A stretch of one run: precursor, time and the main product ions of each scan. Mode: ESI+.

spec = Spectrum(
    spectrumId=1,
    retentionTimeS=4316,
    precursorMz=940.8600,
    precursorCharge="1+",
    moz=[591.585,593.557,594.577,595.653,613.679,628.550,639.677,655.521,657.605,680.713,684.605,782.492,852.824,880.680,881.692,905.784,923.130,923.935],
    RelativeIntensity=[10.3,13.3,9.1,24.5,6.6,14.9,17.5,10.2,10.3,13.7,12.2,10.1,6.7,19.3,8.3,14.0,30.0,100.0]
)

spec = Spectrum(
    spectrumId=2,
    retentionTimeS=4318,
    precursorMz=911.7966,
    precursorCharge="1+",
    moz=[283.010,573.581,577.580,599.558,601.572,605.549,607.680,627.571,628.559,629.580,633.741,650.689,651.592,655.619,669.697],
    RelativeIntensity=[6.2,1.8,1.6,15.0,8.1,10.9,2.7,100.0,3.4,38.2,2.2,1.4,17.2,17.2,1.5]
)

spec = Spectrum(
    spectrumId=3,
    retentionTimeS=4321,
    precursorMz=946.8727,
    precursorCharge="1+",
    moz=[549.570,563.562,577.509,589.537,591.504,605.559,617.572,619.574,631.704,633.606,645.603,647.605,659.594,661.694,673.629,675.665,929.893,946.882],
    RelativeIntensity=[8.8,27.7,39.0,8.0,32.8,38.0,17.2,24.2,10.5,33.9,56.6,100.0,13.1,25.6,48.5,9.7,57.4,64.1]
)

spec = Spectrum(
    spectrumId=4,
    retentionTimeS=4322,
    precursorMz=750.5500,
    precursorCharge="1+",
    moz=[184.090,185.122,266.317,359.325,361.274,364.240,365.303,366.275,386.334,387.275,390.273,392.264,393.442,609.484,626.465,707.536,732.606,733.608],
    RelativeIntensity=[2.0,1.7,2.2,6.9,18.7,100.0,6.5,4.0,2.4,51.5,68.6,24.1,2.3,13.5,2.0,4.6,37.5,1.8]
)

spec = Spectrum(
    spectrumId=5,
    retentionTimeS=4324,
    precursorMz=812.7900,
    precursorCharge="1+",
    moz=[184.012,207.975,236.056,474.348,475.335,511.575,538.534,539.531,627.563,628.592,632.706,649.617,725.561,726.595,753.597,754.544,794.619,795.669],
    RelativeIntensity=[42.2,5.9,9.0,4.5,7.1,3.9,10.3,11.6,100.0,5.5,6.8,4.3,3.5,4.2,13.1,4.3,9.8,8.5]
)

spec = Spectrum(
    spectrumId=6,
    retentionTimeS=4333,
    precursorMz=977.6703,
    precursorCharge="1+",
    moz=[412.086,505.757,585.764,603.717,605.175,621.846,635.759,653.546,667.789,678.918,693.801,695.647,697.777,706.756,841.941,938.564,960.248,960.928],
    RelativeIntensity=[5.2,7.6,100.0,50.1,6.3,5.7,5.2,10.0,11.7,13.2,5.2,15.7,10.4,11.0,8.8,6.3,5.6,9.9]
)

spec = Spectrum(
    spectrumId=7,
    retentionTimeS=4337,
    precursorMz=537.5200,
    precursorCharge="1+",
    moz=[99.089,123.114,126.986,137.157,141.144,169.155,225.191,239.245,263.178,281.236,282.107,297.315,299.126,504.186,505.080,519.203,520.121,521.199],
    RelativeIntensity=[5.7,10.6,4.3,4.2,9.0,10.4,12.8,9.1,17.1,53.2,17.8,18.0,4.2,27.2,11.6,14.8,100.0,33.3]
)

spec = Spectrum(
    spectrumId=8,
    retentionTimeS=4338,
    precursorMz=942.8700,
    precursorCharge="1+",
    moz=[551.793,593.760,594.774,595.646,602.586,631.569,640.387,641.533,643.761,685.511,687.666,771.514,806.669,857.745,870.546,907.859,925.283,925.954],
    RelativeIntensity=[10.4,11.6,20.1,32.9,25.9,8.8,18.7,24.3,11.3,9.3,15.1,22.8,8.9,12.5,8.0,30.1,48.3,100.0]
)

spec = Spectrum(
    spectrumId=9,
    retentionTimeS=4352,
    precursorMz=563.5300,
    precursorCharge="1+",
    moz=[121.163,123.151,135.127,149.135,163.137,177.163,205.215,225.222,233.238,239.282,263.258,265.308,281.269,289.248,297.319,307.278,323.328,545.604],
    RelativeIntensity=[10.4,10.9,8.7,11.9,10.1,8.2,11.8,11.8,7.5,7.5,11.0,7.6,20.3,46.6,12.4,100.0,8.5,9.5]
)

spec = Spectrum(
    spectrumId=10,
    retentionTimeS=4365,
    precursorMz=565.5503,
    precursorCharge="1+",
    moz=[127.152,141.142,155.101,169.115,183.163,197.198,225.234,239.167,253.250,263.303,281.238,291.335,297.236,299.316,309.255,313.176,341.311,548.485],
    RelativeIntensity=[10.1,14.1,16.0,30.4,18.9,15.7,15.4,19.2,43.9,9.3,31.6,23.0,32.7,8.8,100.0,8.6,10.1,15.8]
)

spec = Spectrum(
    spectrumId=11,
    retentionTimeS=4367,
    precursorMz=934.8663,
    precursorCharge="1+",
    moz=[523.476,549.489,551.520,577.519,578.131,579.536,605.625,607.562,633.593,634.545,635.630,661.625,662.302,663.662,674.584,675.625,689.657,917.862],
    RelativeIntensity=[7.3,15.2,57.0,20.9,1.3,21.5,15.4,8.3,43.7,1.4,34.4,100.0,4.7,3.6,1.5,1.2,23.0,17.8]
)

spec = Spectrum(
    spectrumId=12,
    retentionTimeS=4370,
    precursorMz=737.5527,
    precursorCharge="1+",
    moz=[184.114,211.163,229.246,245.180,263.261,264.262,321.306,401.242,475.344,591.591,601.730,613.611,620.931,663.502,677.106,719.564,720.413,729.598],
    RelativeIntensity=[15.7,12.8,9.1,9.9,100.0,11.2,10.0,9.4,14.8,9.2,32.5,20.4,9.2,94.0,12.2,37.3,18.4,9.2]
)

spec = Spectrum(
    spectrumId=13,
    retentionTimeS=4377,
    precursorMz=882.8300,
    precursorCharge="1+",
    moz=[551.540,552.552,553.517,579.552,580.561,581.559,582.517,599.592,600.512,601.631,605.724,607.627,608.599,609.607,622.484,623.577,626.492,637.717],
    RelativeIntensity=[10.0,28.4,29.3,29.3,92.3,100.0,2.7,2.4,2.2,2.0,1.5,19.0,73.1,98.8,3.1,2.8,1.3,1.9]
)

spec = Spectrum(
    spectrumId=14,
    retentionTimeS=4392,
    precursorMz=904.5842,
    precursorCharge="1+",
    moz=[551.761,577.568,578.500,579.509,603.594,604.675,605.611,606.662,607.704,620.729,631.595,633.710,647.861,648.697,819.648,844.559,869.942,887.915],
    RelativeIntensity=[2.3,16.6,1.9,1.7,55.1,10.3,100.0,2.0,2.7,2.0,11.9,3.9,2.6,2.0,5.0,2.8,3.2,21.4]
)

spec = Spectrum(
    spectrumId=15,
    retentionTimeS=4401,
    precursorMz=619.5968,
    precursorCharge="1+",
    moz=[135.023,137.115,149.147,165.143,191.197,233.236,275.271,279.220,281.281,297.266,337.367,345.306,363.323,364.304,373.396,391.356,601.578,602.530],
    RelativeIntensity=[6.2,10.7,9.7,9.2,8.6,6.5,6.4,6.5,17.7,6.4,8.6,48.7,100.0,6.2,34.3,45.3,8.0,6.6]
)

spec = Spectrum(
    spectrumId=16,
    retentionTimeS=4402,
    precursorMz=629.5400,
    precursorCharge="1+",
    moz=[141.095,159.067,163.211,187.208,215.261,243.225,267.112,270.237,271.221,289.205,327.267,341.288,342.285,343.326,345.240,555.627,611.548,612.473],
    RelativeIntensity=[2.1,2.5,2.4,2.6,2.8,3.2,2.4,2.1,11.3,6.3,3.2,100.0,37.2,21.8,17.9,3.3,5.0,4.4]
)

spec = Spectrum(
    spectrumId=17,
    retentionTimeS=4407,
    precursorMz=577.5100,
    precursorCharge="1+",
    moz=[121.108,123.155,135.159,137.135,149.063,151.066,163.174,165.152,221.191,239.210,247.276,265.221,313.353,321.256,341.396,503.590,559.482,569.036],
    RelativeIntensity=[3.7,5.4,4.8,5.5,6.4,7.6,4.4,4.9,4.1,45.8,15.2,100.0,10.6,28.3,3.7,17.2,5.1,10.3]
)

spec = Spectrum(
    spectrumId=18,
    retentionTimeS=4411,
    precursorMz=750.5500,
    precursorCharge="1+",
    moz=[184.164,266.312,359.345,361.259,364.256,365.301,366.369,386.345,387.287,388.177,390.288,392.291,510.332,609.528,626.608,707.593,732.562,733.485],
    RelativeIntensity=[4.9,3.5,7.2,23.4,100.0,10.9,4.9,2.6,54.2,3.1,71.8,24.3,3.6,16.4,2.6,3.5,40.8,3.0]
)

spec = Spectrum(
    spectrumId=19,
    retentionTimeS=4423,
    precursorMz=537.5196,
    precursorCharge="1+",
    moz=[127.125,137.163,141.109,155.059,169.198,207.231,225.210,263.307,281.206,282.188,283.085,297.260,299.288,504.111,505.162,519.336,520.177,521.143],
    RelativeIntensity=[5.4,4.3,6.8,13.0,9.0,3.8,24.1,12.8,59.4,21.0,6.7,14.3,4.0,27.0,12.1,17.6,100.0,39.1]
)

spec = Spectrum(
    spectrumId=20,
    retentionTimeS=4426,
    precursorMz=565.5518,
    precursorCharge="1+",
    moz=[113.122,127.080,141.113,169.179,183.203,197.152,225.235,239.206,253.224,263.240,281.255,291.326,297.283,309.329,325.403,547.632,548.570,565.548],
    RelativeIntensity=[14.4,16.8,29.2,32.6,21.7,16.4,29.4,18.0,39.1,17.5,78.6,32.9,26.7,100.0,21.2,14.9,16.8,82.7]
)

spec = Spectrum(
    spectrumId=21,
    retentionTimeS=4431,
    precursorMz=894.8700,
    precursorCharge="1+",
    moz=[509.470,537.698,551.716,565.548,579.558,580.495,593.579,594.652,595.665,607.610,620.756,621.617,635.562,649.756,809.669,810.724,876.755,877.924],
    RelativeIntensity=[1.3,1.8,6.0,41.7,21.1,2.6,100.0,3.8,3.1,58.4,3.0,46.1,12.1,1.6,2.3,4.5,1.2,3.2]
)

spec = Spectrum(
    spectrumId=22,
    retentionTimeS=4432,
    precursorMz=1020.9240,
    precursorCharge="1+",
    moz=[463.511,626.558,635.674,651.565,652.592,663.747,675.782,711.667,715.747,719.692,721.763,737.697,738.793,888.697,935.776,936.610,1002.931,1003.932],
    RelativeIntensity=[6.7,7.8,7.7,8.8,10.4,49.7,100.0,8.2,7.2,19.7,11.3,12.5,31.5,7.2,15.4,6.2,14.2,99.5]
)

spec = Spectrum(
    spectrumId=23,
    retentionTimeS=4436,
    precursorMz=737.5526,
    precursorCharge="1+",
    moz=[184.085,263.231,263.866,341.390,349.380,425.384,451.692,475.364,565.622,591.591,601.588,613.705,645.852,663.558,679.815,702.564,719.708,720.423],
    RelativeIntensity=[24.3,100.0,16.5,12.8,13.1,12.0,12.1,25.6,11.0,10.9,8.7,15.2,13.3,75.9,8.8,12.5,18.8,16.8]
)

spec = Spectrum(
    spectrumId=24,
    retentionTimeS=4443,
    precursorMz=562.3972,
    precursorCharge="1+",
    moz=[163.132,264.128,279.302,326.362,398.755,450.366,475.463,502.556,506.487,518.469,526.347,527.397,528.560,539.536,543.844,544.707,545.446,554.295],
    RelativeIntensity=[10.3,12.3,26.8,14.3,9.4,9.0,16.1,9.2,9.3,12.1,23.5,8.0,8.9,7.3,7.9,100.0,69.9,13.6]
)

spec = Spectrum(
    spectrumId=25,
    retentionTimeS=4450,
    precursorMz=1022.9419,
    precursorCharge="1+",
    moz=[611.551,653.576,664.783,665.650,673.803,675.817,676.578,721.081,723.854,737.902,749.288,841.754,864.591,969.753,987.850,1004.946,1006.074,1006.882],
    RelativeIntensity=[3.2,4.0,12.5,4.4,3.6,31.9,4.2,3.7,7.9,3.5,3.2,7.3,5.9,4.5,3.8,3.8,100.0,9.3]
)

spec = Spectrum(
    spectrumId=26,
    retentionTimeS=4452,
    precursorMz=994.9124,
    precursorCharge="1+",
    moz=[625.612,626.698,649.078,649.766,685.718,690.028,709.640,710.768,711.686,712.763,714.039,714.755,738.798,909.556,910.663,959.947,976.914,977.930],
    RelativeIntensity=[13.6,20.4,10.1,100.0,7.4,13.2,11.1,38.8,30.0,32.1,11.1,7.6,24.5,44.2,22.5,13.1,27.6,56.4]
)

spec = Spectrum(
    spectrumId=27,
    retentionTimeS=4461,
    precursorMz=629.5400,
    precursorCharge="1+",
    moz=[145.120,159.128,161.101,203.202,267.273,270.307,271.259,289.237,327.308,341.296,342.299,343.309,345.281,346.272,555.659,573.607,611.494,612.699],
    RelativeIntensity=[2.5,3.3,2.7,4.1,4.2,2.5,9.9,4.1,3.4,100.0,49.5,30.4,25.0,2.9,2.9,2.9,4.6,3.4]
)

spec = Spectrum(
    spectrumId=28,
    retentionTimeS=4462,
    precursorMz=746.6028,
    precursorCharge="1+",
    moz=[166.054,184.005,603.906,605.566,606.632,623.507,649.603,703.548,704.668,728.503,729.492],
    RelativeIntensity=[1.4,98.0,1.0,100.0,3.0,1.7,1.0,13.1,1.5,3.3,2.0]
)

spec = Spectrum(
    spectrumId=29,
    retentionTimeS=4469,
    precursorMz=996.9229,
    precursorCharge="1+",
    moz=[482.167,611.334,625.766,627.112,639.603,649.741,650.672,668.144,671.504,697.591,712.705,713.797,725.648,786.881,911.911,978.932,979.999,982.559],
    RelativeIntensity=[6.1,10.5,5.4,6.0,8.8,61.3,5.2,4.8,8.7,6.1,6.3,5.7,5.8,4.9,22.2,13.9,100.0,10.5]
)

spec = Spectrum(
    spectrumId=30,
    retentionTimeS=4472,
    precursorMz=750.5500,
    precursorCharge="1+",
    moz=[184.051,266.299,292.270,359.332,361.293,364.257,365.318,386.347,387.289,390.259,392.262,479.462,609.634,626.612,663.384,691.667,707.583,732.606],
    RelativeIntensity=[3.8,3.6,3.3,5.3,15.8,100.0,5.3,3.1,46.8,76.0,22.8,4.0,14.9,4.2,2.2,2.7,6.7,45.8]
)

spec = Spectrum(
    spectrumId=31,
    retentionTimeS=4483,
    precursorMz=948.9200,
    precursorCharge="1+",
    moz=[303.038,311.295,469.471,551.586,603.627,605.736,619.462,629.559,642.585,649.702,661.686,664.737,675.776,677.765,812.587,863.568,886.779,931.826],
    RelativeIntensity=[66.5,76.9,26.8,41.6,47.5,35.7,29.2,41.4,27.5,32.1,53.5,66.4,51.2,53.5,42.5,49.0,31.2,100.0]
)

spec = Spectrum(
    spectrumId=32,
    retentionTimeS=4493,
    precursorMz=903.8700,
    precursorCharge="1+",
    moz=[551.648,563.701,577.668,579.628,593.649,602.745,603.624,604.658,605.579,606.853,619.603,621.629,647.673,648.549,649.519,675.814,886.826,903.856],
    RelativeIntensity=[10.1,1.5,1.2,2.0,2.5,1.9,10.2,15.7,1.6,1.4,10.7,3.4,100.0,1.8,1.3,1.4,5.2,11.0]
)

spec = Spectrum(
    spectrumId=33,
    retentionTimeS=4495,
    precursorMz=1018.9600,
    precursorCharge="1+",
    moz=[603.572,604.666,605.596,606.637,607.648,632.654,633.641,634.698,662.730,689.766,690.712,691.729,716.712,717.728,718.722,719.745,933.569,1001.981],
    RelativeIntensity=[16.4,39.0,38.3,8.9,11.9,15.2,17.7,6.2,5.1,7.0,14.7,21.0,10.6,33.5,72.1,100.0,8.8,29.5]
)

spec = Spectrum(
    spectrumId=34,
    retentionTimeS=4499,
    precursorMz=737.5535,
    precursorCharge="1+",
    moz=[183.972,185.055,263.199,265.200,414.021,475.344,481.409,493.466,550.249,575.763,601.660,608.599,613.600,663.559,664.874,681.430,719.471,720.677],
    RelativeIntensity=[12.8,6.7,100.0,11.4,6.1,13.6,6.8,10.6,8.9,6.4,12.9,8.1,16.4,62.6,10.3,15.9,35.7,11.1]
)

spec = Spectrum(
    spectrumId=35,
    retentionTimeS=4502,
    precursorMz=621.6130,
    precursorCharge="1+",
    moz=[155.169,169.183,183.198,197.212,211.265,239.193,253.293,281.301,285.303,319.290,320.381,337.281,347.420,365.400,576.437,603.684,604.679,605.539],
    RelativeIntensity=[46.8,70.2,49.6,43.9,45.0,59.7,52.3,44.6,36.2,43.4,37.6,62.2,39.7,99.6,38.0,100.0,79.2,39.9]
)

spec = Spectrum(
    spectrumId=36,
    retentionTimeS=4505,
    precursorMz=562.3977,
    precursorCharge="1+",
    moz=[222.050,279.283,280.328,281.290,292.207,295.813,428.332,430.447,444.358,476.472,502.688,506.232,519.350,526.578,527.274,544.516,545.397,547.059],
    RelativeIntensity=[16.4,35.3,43.3,17.6,38.4,16.9,22.1,37.2,17.2,19.6,18.7,20.0,18.4,50.8,18.5,100.0,85.7,31.7]
)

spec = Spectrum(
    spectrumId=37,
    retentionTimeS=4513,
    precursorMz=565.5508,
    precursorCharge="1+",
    moz=[127.107,141.094,155.182,169.155,183.197,197.218,239.228,253.318,263.253,267.271,281.246,291.297,297.305,309.270,325.355,341.353,547.515,548.455],
    RelativeIntensity=[13.0,19.6,29.5,32.8,22.2,14.9,19.7,52.4,12.1,7.3,52.4,29.2,24.3,100.0,11.2,16.7,23.6,31.0]
)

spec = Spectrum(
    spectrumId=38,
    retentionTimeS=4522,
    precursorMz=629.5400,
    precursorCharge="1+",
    moz=[159.160,163.061,175.150,177.186,203.180,229.139,267.233,271.236,289.301,327.316,341.310,342.277,343.308,345.256,555.609,573.600,611.703,612.638],
    RelativeIntensity=[1.9,2.0,2.1,2.6,2.0,2.2,5.2,8.8,5.7,4.8,100.0,41.2,25.8,21.1,2.1,2.1,3.7,5.3]
)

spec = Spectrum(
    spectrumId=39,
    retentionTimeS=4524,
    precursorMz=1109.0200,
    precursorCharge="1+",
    moz=[807.834,834.012,834.839,835.823,836.797,863.950],
    RelativeIntensity=[2.2,11.4,61.4,100.0,2.1,1.7]
)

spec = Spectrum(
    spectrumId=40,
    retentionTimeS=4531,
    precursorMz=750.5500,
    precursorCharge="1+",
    moz=[184.075,336.302,359.340,361.303,364.334,365.285,387.339,390.289,392.306,510.327,609.660,626.486,627.598,650.103,663.594,707.602,732.602,733.622],
    RelativeIntensity=[4.1,3.2,6.3,18.0,100.0,6.8,42.6,61.9,33.2,2.5,13.2,4.3,5.2,2.4,3.5,6.8,38.3,3.8]
)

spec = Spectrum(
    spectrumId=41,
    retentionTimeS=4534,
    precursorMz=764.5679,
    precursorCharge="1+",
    moz=[184.119,361.411,378.392,387.157,404.293,493.568,507.284,511.188,519.626,521.662,579.544,623.486,663.470,704.883,705.710,721.498,746.601,747.746],
    RelativeIntensity=[24.6,8.0,30.9,15.8,14.7,20.4,7.4,8.5,11.0,19.4,16.4,100.0,9.5,13.2,16.1,13.5,33.0,24.1]
)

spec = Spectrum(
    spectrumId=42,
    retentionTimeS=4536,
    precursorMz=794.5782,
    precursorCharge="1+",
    moz=[184.061,457.383,495.521,509.592,521.486,522.522,523.687,535.663,537.609,549.619,551.661,563.615,614.829,653.712,735.576,736.768,776.351,777.536],
    RelativeIntensity=[68.1,13.2,18.2,7.5,32.3,8.5,72.7,21.1,12.8,25.1,13.6,7.8,9.3,100.0,44.0,11.9,14.4,15.2]
)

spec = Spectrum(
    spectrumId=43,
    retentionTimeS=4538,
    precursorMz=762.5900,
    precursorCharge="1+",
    moz=[166.058,184.000,185.015,186.043,378.263,476.341,508.678,519.464,524.486,577.527,578.790,605.694,621.688,702.634,706.656,719.665,745.204,745.859],
    RelativeIntensity=[1.5,100.0,23.0,7.2,5.2,1.6,1.2,2.0,1.5,24.1,1.4,1.7,1.6,1.5,1.2,1.5,6.7,2.5]
)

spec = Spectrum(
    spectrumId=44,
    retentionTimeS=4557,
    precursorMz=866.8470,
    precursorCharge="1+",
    moz=[463.257,464.158,511.324,565.580,566.679,567.704,579.609,585.621,592.584,593.677,607.614,621.744,781.741,782.637,814.033,848.685,849.724,850.557],
    RelativeIntensity=[7.4,4.0,6.0,35.3,4.9,9.6,29.0,11.0,5.8,28.1,12.0,9.2,5.1,100.0,4.5,14.0,9.6,4.5]
)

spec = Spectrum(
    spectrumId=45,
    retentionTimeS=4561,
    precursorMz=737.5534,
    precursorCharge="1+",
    moz=[185.192,263.308,265.311,371.368,464.784,519.297,583.655,591.799,601.639,611.402,613.609,663.559,681.525,688.094,701.498,719.620,720.493,721.247],
    RelativeIntensity=[9.7,100.0,9.8,10.2,9.1,15.7,12.0,19.5,21.4,11.1,16.2,86.1,10.2,13.8,13.3,45.0,43.4,12.6]
)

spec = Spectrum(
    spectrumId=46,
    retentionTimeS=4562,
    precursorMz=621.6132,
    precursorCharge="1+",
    moz=[141.100,155.165,183.224,197.203,225.154,239.272,253.289,297.282,309.369,323.400,337.362,347.364,365.327,366.213,565.359,591.673,603.454,604.508],
    RelativeIntensity=[30.4,40.4,16.9,71.8,55.0,69.9,20.4,57.9,54.9,13.4,16.1,99.1,100.0,17.2,20.9,19.2,64.5,24.6]
)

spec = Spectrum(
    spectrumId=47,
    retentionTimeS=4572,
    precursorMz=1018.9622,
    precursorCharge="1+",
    moz=[577.565,605.581,633.632,635.664,661.685,663.753,689.707,691.742,717.708,718.636,719.737,720.706,745.798,747.860,933.681,1001.979],
    RelativeIntensity=[3.1,100.0,30.8,3.9,6.8,7.0,19.4,11.8,94.1,1.9,69.2,1.9,10.3,1.5,2.2,10.5]
)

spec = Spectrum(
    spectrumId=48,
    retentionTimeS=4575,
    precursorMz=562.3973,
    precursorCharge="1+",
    moz=[199.112,219.242,267.254,269.768,293.094,309.287,322.998,352.696,416.046,472.680,478.652,502.362,503.028,506.819,520.408,526.956,544.500,545.538],
    RelativeIntensity=[18.4,17.9,13.0,12.1,13.8,10.8,10.8,12.9,14.4,18.1,13.3,21.8,10.8,14.8,20.7,39.8,100.0,66.4]
)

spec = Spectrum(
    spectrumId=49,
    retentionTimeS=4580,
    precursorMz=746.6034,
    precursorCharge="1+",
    moz=[184.003,184.862,482.497,605.554,606.615,623.554,703.522,704.557,728.494,729.604],
    RelativeIntensity=[100.0,1.8,1.9,98.4,2.3,2.1,12.8,2.7,6.7,2.6]
)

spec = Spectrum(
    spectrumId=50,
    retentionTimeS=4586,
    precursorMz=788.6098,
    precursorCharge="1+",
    moz=[184.032,184.970,504.496,505.516,603.564,647.661,729.533,730.493,745.634,746.664,770.614,771.696],
    RelativeIntensity=[100.0,4.8,1.4,1.1,20.6,5.5,2.0,1.3,2.5,1.0,1.5,3.7]
)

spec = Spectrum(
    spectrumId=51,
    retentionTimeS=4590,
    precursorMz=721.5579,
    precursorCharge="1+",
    moz=[183.989,185.139,434.492,445.495,447.336,469.249,522.581,571.618,578.479,579.695,580.663,595.433,596.325,597.635,606.408,661.459,703.645,704.552],
    RelativeIntensity=[100.0,17.5,4.0,4.4,4.8,15.1,6.9,4.9,4.8,3.9,5.9,94.2,8.2,24.0,64.4,77.2,17.8,69.9]
)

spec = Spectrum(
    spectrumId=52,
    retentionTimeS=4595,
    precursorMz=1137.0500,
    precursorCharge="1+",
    moz=[833.829,834.786,835.894,861.819,862.835,863.854,865.007],
    RelativeIntensity=[4.6,18.3,32.4,9.6,52.8,100.0,1.5]
)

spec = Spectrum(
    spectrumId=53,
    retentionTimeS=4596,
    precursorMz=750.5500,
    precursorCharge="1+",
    moz=[184.048,330.269,359.281,361.293,364.227,365.298,366.121,387.372,390.344,392.344,451.668,535.522,609.640,626.682,707.623,732.632,733.675,743.250],
    RelativeIntensity=[2.6,1.8,7.3,12.7,100.0,6.1,3.2,48.0,75.1,41.1,1.6,2.0,12.6,4.2,2.8,34.5,4.6,2.2]
)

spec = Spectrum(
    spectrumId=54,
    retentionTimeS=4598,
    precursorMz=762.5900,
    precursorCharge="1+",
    moz=[184.021,185.118,186.111,283.085,378.316,498.504,506.336,519.684,523.419,577.644,605.744,617.562,621.564,661.711,675.130,719.529,744.490,745.569],
    RelativeIntensity=[100.0,21.2,13.5,1.4,8.0,2.1,3.5,1.4,1.2,20.3,1.2,2.1,4.7,1.3,2.5,8.8,3.4,2.5]
)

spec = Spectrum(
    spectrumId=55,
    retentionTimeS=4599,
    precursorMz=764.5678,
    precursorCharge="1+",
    moz=[184.039,378.334,404.399,480.262,493.422,507.355,519.607,521.558,554.516,579.607,605.637,623.614,663.484,705.611,729.277,746.308,746.979,747.683],
    RelativeIntensity=[22.6,16.1,7.0,5.7,14.4,14.2,8.7,15.0,6.2,10.9,7.7,100.0,12.7,12.5,6.2,13.7,16.0,7.4]
)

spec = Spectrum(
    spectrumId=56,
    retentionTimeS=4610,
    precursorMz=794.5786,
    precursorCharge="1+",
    moz=[184.025,457.279,459.315,495.534,509.552,521.505,523.504,535.590,537.606,549.522,551.574,577.588,614.584,653.570,735.630,736.665,776.635,777.635],
    RelativeIntensity=[58.7,14.1,11.5,11.2,8.9,26.4,96.3,15.3,10.1,35.3,11.9,6.5,6.0,100.0,38.9,4.0,7.8,18.4]
)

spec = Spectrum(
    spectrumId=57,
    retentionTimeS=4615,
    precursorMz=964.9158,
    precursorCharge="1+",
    moz=[551.547,579.551,580.268,607.657,635.692,663.662,664.688,691.693,692.294,947.867],
    RelativeIntensity=[5.5,93.1,4.4,1.7,1.1,100.0,2.3,47.7,1.7,1.7]
)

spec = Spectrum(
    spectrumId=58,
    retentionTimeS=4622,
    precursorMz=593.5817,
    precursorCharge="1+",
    moz=[141.112,169.033,225.284,310.349,319.285,337.289,355.753,502.520,537.302,540.958,551.555,562.955,575.413,576.585,577.291,578.052,585.153,586.057],
    RelativeIntensity=[5.2,7.0,7.2,7.6,9.1,14.5,6.2,4.5,7.4,4.7,4.6,6.0,20.9,14.5,8.8,4.8,100.0,5.9]
)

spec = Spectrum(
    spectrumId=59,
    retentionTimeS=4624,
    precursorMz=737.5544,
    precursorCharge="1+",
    moz=[339.012,429.354,475.355,493.538,519.438,527.535,583.756,601.451,611.497,613.615,617.763,622.401,661.968,663.472,664.420,694.622,719.694,720.409],
    RelativeIntensity=[19.1,16.3,82.9,31.9,36.1,21.8,21.7,32.3,23.6,41.0,16.1,29.1,22.4,100.0,27.3,20.7,65.5,24.9]
)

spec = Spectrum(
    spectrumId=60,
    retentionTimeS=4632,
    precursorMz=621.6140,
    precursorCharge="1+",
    moz=[141.155,169.206,197.203,225.208,239.212,253.304,267.321,281.296,291.254,309.321,319.304,325.366,337.383,347.325,353.378,515.387,603.571,604.537],
    RelativeIntensity=[25.2,39.1,40.0,29.5,23.0,29.9,28.5,53.1,44.8,68.4,17.9,35.7,47.4,25.0,37.3,18.8,100.0,79.1]
)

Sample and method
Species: Homo sapiens
Instrument: LTQ Orbitrap Velos
Preparation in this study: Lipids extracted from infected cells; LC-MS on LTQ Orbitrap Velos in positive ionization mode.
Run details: time: 0 h post-infection; dose: MOI 5; material: cells; strain: 2B4; treatment: icSARS-CoV infection; method: lipidomics, positive ionization, LTQ Orbitrap Velos
Data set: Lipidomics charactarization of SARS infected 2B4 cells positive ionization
